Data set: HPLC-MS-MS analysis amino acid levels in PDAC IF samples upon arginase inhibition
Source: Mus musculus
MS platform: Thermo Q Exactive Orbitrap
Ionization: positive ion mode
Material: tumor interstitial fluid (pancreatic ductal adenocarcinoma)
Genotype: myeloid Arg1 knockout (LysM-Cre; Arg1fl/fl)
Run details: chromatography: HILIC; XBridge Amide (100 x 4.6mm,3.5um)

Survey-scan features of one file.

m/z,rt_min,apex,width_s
113.0960,4.17,8.5e4,18
269.1356,4.17,7.9e4,13
422.3468,4.17,7.2e4,9
428.2845,4.17,6.1e4,15
441.1510,4.17,5.6e4,10
83.0623,4.17,5.4e4,10
109.1011,4.17,5.2e4,21
472.3107,4.17,5.1e4,12
319.1066,4.17,5.0e4,7
325.2157,4.17,4.8e4,12
443.2761,4.17,4.7e4,7
384.2582,4.17,4.7e4,10
475.2687,4.17,4.6e4,16
289.1407,4.17,4.3e4,7
493.2403,4.17,4.3e4,7
319.0935,4.17,4.2e4,10
296.2063,4.17,4.1e4,9
273.1670,4.17,4.0e4,7
461.2273,4.17,4.0e4,10
340.2321,4.17,3.8e4,6
357.1215,4.17,3.7e4,7
345.1304,4.17,3.7e4,9
405.1885,4.17,3.6e4,7
431.0973,4.17,3.4e4,9
399.1924,4.17,3.3e4,7
380.2788,4.17,3.0e4,14
344.2275,4.17,2.9e4,7
392.2739,4.17,2.9e4,6
323.9375,4.17,2.8e4,7
313.3208,4.19,5.5e5,9
480.3263,4.19,1.4e5,9
286.3100,4.19,1.2e5,10
419.2185,4.19,9.1e4,9
205.0639,4.19,9.1e4,10
375.1924,4.19,8.9e4,10
303.1329,4.19,6.5e4,9
341.1481,4.19,5.3e4,7
224.8461,4.19,5.0e4,10
222.8490,4.19,4.5e4,10
403.2444,4.19,4.4e4,6
166.0512,4.19,4.0e4,10
240.8200,4.19,4.0e4,12
238.8231,4.19,3.7e4,10
449.2136,4.19,3.6e4,7
83.0815,4.19,3.3e4,9
91.0582,4.19,3.3e4,22
325.9348,4.19,3.1e4,6
490.7905,4.19,3.0e4,7
165.1134,4.19,2.8e4,15
246.2061,4.22,2.0e5,23
401.2287,4.22,1.6e5,9
488.3416,4.22,7.6e4,14
334.3098,4.22,7.5e4,6
444.3160,4.22,5.6e4,7
439.3159,4.22,5.5e4,7
465.2451,4.22,4.6e4,7
401.0867,4.22,4.6e4,6
289.2271,4.22,4.2e4,7
102.0912,4.22,4.2e4,18
259.1763,4.22,4.1e4,6
320.2063,4.22,3.7e4,13
326.2536,4.22,3.7e4,15
184.1806,4.22,3.5e4,12
270.3153,4.24,6.4e5,7
88.0757,4.24,1.6e5,90
301.1173,4.24,1.4e5,9
351.1928,4.24,1.3e5,7
299.1389,4.24,1.3e5,11
468.1907,4.24,1.2e5,10
317.0907,4.24,9.3e4,6
415.1880,4.24,8.6e4,10
401.1930,4.24,8.5e4,10
451.1641,4.24,8.3e4,9
91.0534,4.24,8.2e4,7
295.2264,4.24,6.5e4,13
284.1155,4.24,6.4e4,7
466.3728,4.24,6.3e4,7
201.1230,4.24,5.7e4,10
439.1850,4.24,5.3e4,6
117.1134,4.24,5.1e4,6
106.0456,4.24,4.0e4,14
161.9927,4.24,3.8e4,6
360.0601,4.24,3.8e4,7
181.0198,4.24,3.3e4,9
399.2133,4.24,3.3e4,6
429.2918,4.27,2.5e5,9
407.2786,4.27,2.2e5,10
108.0806,4.27,1.9e5,17
330.2635,4.27,1.8e5,11
394.2586,4.27,1.5e5,9
285.1233,4.27,7.3e4,6
98.0712,4.27,4.3e4,15
109.0760,4.27,3.8e4,12
431.1771,4.29,7.9e5,9
451.3049,4.29,2.3e5,9
473.3182,4.29,2.1e5,9
318.2787,4.29,1.7e5,9
300.2892,4.32,7.1e5,7
258.2790,4.32,6.1e5,7
96.8021,4.32,5.3e5,7
469.1954,4.32,3.9e5,7
474.3259,4.32,3.5e5,7
242.2839,4.32,2.7e5,7
246.1518,4.32,2.7e5,9
387.4834,4.32,2.4e5,7
448.2655,4.32,2.2e5,6
243.0990,4.32,2.0e5,7
430.3008,4.32,1.9e5,9
390.7890,4.32,1.8e5,7
250.1590,4.32,1.8e5,7
383.6872,4.32,1.8e5,7
453.2212,4.32,1.6e5,6
444.2988,4.32,1.6e5,7
386.9371,4.32,1.4e5,7
97.0529,4.32,1.3e5,7
346.3096,4.32,1.3e5,7
106.2910,4.32,1.2e5,7
362.7590,4.32,1.1e5,7
482.4198,4.32,1.0e5,5
282.2786,4.32,1.0e5,8
342.2487,4.32,1.0e5,6
496.3852,4.32,9.4e4,10
452.3575,4.32,8.9e4,7
485.1812,4.32,8.6e4,7
337.2365,4.32,6.7e4,13
459.2706,4.32,6.4e4,6
396.2734,4.32,6.1e4,16
144.0654,4.32,6.0e4,67
69.0448,4.32,5.6e4,12
407.2029,4.32,5.5e4,10
62.0602,4.32,4.8e4,66
158.0810,4.32,4.3e4,7
454.3887,4.34,4.7e5,7
456.4036,4.34,3.5e5,5
89.0589,4.34,2.2e5,5
343.1883,4.34,2.1e5,7
386.9491,4.34,1.9e5,5
422.2831,4.34,1.9e5,7
495.2557,4.34,1.8e5,8
215.1751,4.34,1.7e5,7
386.2754,4.34,1.3e5,7
451.2291,4.34,1.3e5,10
101.0936,4.34,9.9e4,7
89.0575,4.34,9.4e4,7
452.2947,4.34,8.3e4,8
212.1643,4.34,8.1e4,10
124.9996,4.34,7.8e4,6
111.3153,4.34,5.8e4,6
102.2975,4.34,5.4e4,6
142.1225,4.34,5.3e4,168
170.1173,4.34,4.5e4,13
297.2418,4.34,4.3e4,14
94.0651,4.34,3.6e4,32
448.3414,4.36,6.8e5,7
464.3129,4.36,4.5e5,9
482.3231,4.36,4.3e5,7
452.3728,4.36,3.4e5,7
480.3083,4.36,3.1e5,7
299.1612,4.36,3.0e5,7
335.2208,4.36,2.5e5,10
416.3367,4.36,2.5e5,7
460.3108,4.36,2.4e5,7
371.3267,4.36,2.4e5,7
416.2852,4.36,2.3e5,9
214.2527,4.36,2.1e5,11
201.1595,4.36,1.9e5,10
444.3683,4.36,1.7e5,7
388.3042,4.36,1.6e5,7
317.2112,4.36,1.5e5,8
414.3214,4.36,1.5e5,7
184.0731,4.36,1.3e5,6
328.2327,4.36,1.3e5,12
414.3570,4.36,1.1e5,7
190.1435,4.36,1.0e5,9
328.2470,4.36,1.0e5,11
248.1853,4.36,8.3e4,8
452.3122,4.36,6.0e4,13
200.2371,4.36,5.3e4,9
348.3249,4.36,5.0e4,7
464.3360,4.39,5.5e5,7
440.3364,4.39,5.3e5,7
344.2788,4.39,4.8e5,7
396.3102,4.39,4.8e5,7
468.3077,4.39,4.6e5,7
343.2951,4.39,4.2e5,7
454.2919,4.39,4.2e5,7
228.2684,4.39,3.4e5,9
368.2795,4.39,3.4e5,7
394.2945,4.39,2.8e5,7
478.2917,4.39,2.6e5,9
481.2400,4.39,2.6e5,7
300.1987,4.39,2.3e5,9
446.2938,4.39,2.1e5,12
353.2322,4.39,1.9e5,7
422.3246,4.39,1.8e5,7
316.2481,4.39,1.8e5,7
393.1874,4.39,1.6e5,13
302.2145,4.39,1.6e5,7
402.2690,4.39,1.5e5,20
442.3527,4.39,1.4e5,7
386.2898,4.39,1.4e5,7
423.2739,4.39,1.1e5,9
302.3050,4.39,1.1e5,9
340.2476,4.39,9.2e4,6
244.2634,4.39,9.0e4,7
288.1600,4.39,8.5e4,7
337.1042,4.39,6.9e4,18
410.2657,4.39,6.9e4,7
124.0833,4.39,5.7e4,7
240.2319,4.39,5.0e4,6
284.2947,4.39,4.5e4,10
174.1318,4.39,4.0e4,47
301.2846,4.41,3.2e5,13
329.3157,4.41,2.6e5,9
423.1984,4.41,2.2e5,17
437.2144,4.41,2.1e5,10
391.1882,4.41,1.6e5,16
299.1487,4.41,8.1e4,18
445.7886,4.41,7.2e4,9
140.1078,4.41,5.4e4,49
381.2505,4.41,5.0e4,6
489.1621,4.43,6.5e5,17
262.2011,4.43,1.8e5,16
288.3005,4.43,9.8e4,10
279.6465,4.43,9.7e4,9
482.3056,4.43,7.1e4,9
98.9749,4.43,6.9e4,30
203.1831,4.43,4.0e4,81
240.0275,4.43,3.8e4,28
280.0964,4.43,3.4e4,66
203.2228,4.46,5.2e5,13
206.0773,4.46,2.6e5,21
240.0654,4.46,2.2e5,18
183.0614,4.46,2.1e5,19
218.0334,4.46,1.6e5,15
225.0718,4.46,9.6e4,26
181.0364,4.46,6.7e4,19
226.0476,4.46,6.7e4,23
224.0876,4.46,6.6e4,16
104.1069,4.46,6.6e4,10
211.2730,4.46,6.6e4,12
306.2382,4.46,6.1e4,16
161.9927,4.46,5.1e4,46
208.0747,4.46,4.3e4,16
180.1594,4.46,4.2e4,13
65.0193,4.46,3.8e4,47
98.0712,4.46,3.4e4,63
297.9907,4.49,2.0e5,16
262.9818,4.49,1.9e5,26
339.0171,4.49,1.8e5,18
163.1327,4.49,1.5e5,21
354.9408,4.49,8.5e4,13
182.0256,4.49,7.5e4,26
206.0273,4.49,6.0e4,18
197.9603,4.49,5.9e4,16
238.9876,4.49,4.7e4,17
151.0614,4.49,3.4e4,38
278.9553,4.51,4.7e5,23
196.9522,4.51,3.5e5,22
294.9289,4.51,3.4e5,22
129.1385,4.51,3.1e5,13
185.0212,4.51,2.0e5,25
158.0123,4.51,1.7e5,23
170.1287,4.51,1.4e5,32
139.0178,4.51,1.4e5,22
358.2430,4.51,1.3e5,31
198.0103,4.51,8.8e4,36
213.9341,4.51,8.5e4,22
220.9413,4.51,6.9e4,43
300.9459,4.51,6.8e4,37
379.9936,4.51,6.1e4,12
338.9664,4.51,5.4e4,12
436.9436,4.51,5.3e4,13
188.1754,4.51,5.1e4,16
284.9721,4.51,4.9e4,32
112.1120,4.51,4.8e4,18
147.1623,4.51,4.7e4,7
156.9838,4.51,4.6e4,36
424.2017,4.51,4.2e4,12
254.9109,4.51,4.1e4,18
254.9608,4.51,3.9e4,20
420.9695,4.51,3.7e4,7
124.0239,4.51,3.7e4,13
392.9057,4.51,3.6e4,25
230.9166,4.51,3.4e4,23
259.0601,4.51,3.3e4,13
245.0425,4.51,3.0e4,10
270.8845,4.51,2.9e4,10
199.0010,4.53,4.7e5,42
473.2639,4.53,3.4e5,32
218.9817,4.53,3.4e5,26
234.9169,4.53,2.0e5,43
200.9965,4.53,1.8e5,56
203.0077,4.53,1.2e5,32
215.2228,4.53,1.0e5,27
122.9643,4.53,9.6e4,46
181.0200,4.53,9.1e4,23
244.0343,4.53,8.5e4,28
89.1073,4.53,6.4e4,28
354.2744,4.53,6.0e4,31
60.0639,4.53,5.9e4,60
305.1358,4.53,5.2e4,26
260.0440,4.53,4.4e4,15
239.0663,4.53,4.2e4,24
319.9815,4.53,4.0e4,20
289.1620,4.53,3.7e4,23
240.0759,4.53,3.4e4,26
316.1750,4.53,2.9e4,13
120.0807,4.53,2.8e4,12
146.0187,4.56,2.2e5,48
379.1724,4.56,1.5e5,26
199.9989,4.56,1.4e5,44
186.9953,4.56,1.3e5,40
314.2169,4.56,1.1e5,42
360.9580,4.56,9.8e4,18
376.9319,4.56,9.4e4,22
184.1806,4.56,8.8e4,63
61.0286,4.56,6.1e4,53
184.0453,4.56,5.8e4,22
296.9272,4.56,5.8e4,28
316.9198,4.56,4.7e4,29
166.0544,4.56,3.9e4,18
106.0862,4.56,3.9e4,56
75.0571,4.56,3.5e4,56
181.0154,4.56,2.9e4,13
218.9431,4.58,4.8e5,41
102.0549,4.58,1.0e5,72
113.1073,4.58,8.9e4,66
319.1723,4.58,7.7e4,34
102.0913,4.58,5.2e4,63
363.1985,4.58,4.0e4,35
160.1159,4.58,3.5e4,66
376.3414,4.58,3.2e4,44
158.0809,4.58,3.2e4,63
202.9691,4.60,3.0e5,41
117.1134,4.60,2.0e5,62
335.1462,4.60,1.6e5,26
308.0203,4.60,5.6e4,21
419.0971,4.60,4.2e4,19
344.9837,4.60,3.7e4,26
98.9187,4.63,9.4e4,49
192.1482,4.63,8.7e4,22
270.1909,4.63,7.4e4,37
104.9923,4.65,6.9e5,50
112.8956,4.65,6.2e5,53
96.9217,4.65,3.2e5,49
114.8926,4.65,1.8e5,49
80.9478,4.65,1.4e5,35
474.2674,4.65,1.1e5,31
253.1643,4.65,5.3e4,34
82.9449,4.65,4.9e4,28
121.9743,4.65,4.9e4,20
292.0467,4.65,4.6e4,21
236.9153,4.65,4.4e4,40
192.2305,4.65,4.4e4,37
80.9931,4.65,4.0e4,70
148.0967,4.65,3.5e4,66
259.2128,4.65,3.1e4,21
116.8908,4.68,3.3e4,46
348.9968,4.68,3.1e4,22
192.1557,4.70,2.9e5,16
247.1663,4.73,7.6e5,62
453.2090,4.73,3.8e5,21
191.0080,4.73,3.8e5,32
124.0869,4.73,3.5e5,63
206.9819,4.73,3.1e5,34
138.9382,4.73,2.9e5,48
74.0600,4.73,2.8e5,53
432.2796,4.73,2.4e5,22
497.2352,4.73,2.1e5,24
476.3057,4.73,1.7e5,24
291.1201,4.73,1.5e5,35
158.1538,4.73,1.3e5,65
290.1272,4.73,1.3e5,30
175.0340,4.73,1.3e5,34
275.1463,4.73,8.5e4,35
185.1281,4.73,4.9e4,44
211.1048,4.73,4.3e4,19
302.2879,4.73,3.4e4,7
273.0108,4.73,3.2e4,16
365.1566,4.75,4.5e5,28
409.1826,4.75,4.4e5,16
388.2534,4.75,3.1e5,28
233.2010,4.75,2.1e5,27
153.0900,4.75,1.6e5,56
349.1827,4.75,1.1e5,27
393.2089,4.75,8.1e4,18
75.0441,4.75,5.1e4,28
437.2348,4.75,4.7e4,21
192.0653,4.75,3.3e4,37
316.2479,4.75,3.2e4,16
192.1396,4.77,3.0e4,26
192.1520,4.80,1.5e5,16
321.1305,4.82,4.5e5,34
344.2273,4.82,3.1e5,35
305.1566,4.82,2.5e5,31
109.0760,4.82,3.0e4,63
277.1045,4.85,4.5e5,38
114.0913,4.85,1.9e5,63
225.0292,4.85,1.5e5,58
